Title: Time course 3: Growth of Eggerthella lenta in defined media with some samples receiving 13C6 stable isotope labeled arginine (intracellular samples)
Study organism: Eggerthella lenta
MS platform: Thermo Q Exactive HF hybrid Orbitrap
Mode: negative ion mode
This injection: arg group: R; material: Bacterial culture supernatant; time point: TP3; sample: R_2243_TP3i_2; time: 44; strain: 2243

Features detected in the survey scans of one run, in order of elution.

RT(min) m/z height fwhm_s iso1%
7.64 100.914 7.2e4 3 -
7.64 100.926 4.7e4 4 -
7.64 146.046 4.3e4 61 -
7.64 248.054 3.5e4 4 -
7.64 316.042 3.5e4 4 -
7.64 176.039 3.2e4 47 -
7.64 414.001 2.0e4 5 -
7.64 481.989 1.5e4 8 -
7.64 384.029 1.2e4 6 -
7.64 520.004 1.2e4 5 -
7.64 655.981 1.2e4 3 -
7.65 452.017 1.6e4 3 -
7.66 112.981 3.6e4 6 -
7.66 758.867 3.0e4 4 -
7.66 189.060 1.9e4 8 -
7.67 656.886 1.5e5 6 12
7.67 724.874 9.4e4 6 15
7.67 792.861 6.1e4 6 -
7.67 144.957 4.9e4 5 -
7.67 690.880 3.5e4 4 -
7.67 144.932 2.6e4 10 -
7.67 826.855 1.8e4 3 -
7.67 250.965 1.4e4 10 -
7.68 100.915 1.0e5 8 -
7.68 144.892 7.8e4 3 -
7.68 133.067 5.4e4 71 -
7.68 860.848 3.3e4 4 -
7.68 116.996 2.8e4 12 -
7.68 116.898 1.6e4 9 -
7.68 210.039 1.4e4 11 -
7.68 158.939 1.2e4 4 -
7.69 118.023 8.1e4 42 -
7.69 215.997 7.3e4 6 -
7.69 129.019 5.0e4 50 -
7.69 100.926 4.6e4 41 -
7.69 100.930 3.7e4 9 -
7.69 144.917 3.0e4 11 -
7.69 83.931 2.5e4 9 -
7.69 178.051 1.9e4 62 -
7.69 84.991 1.3e4 12 -
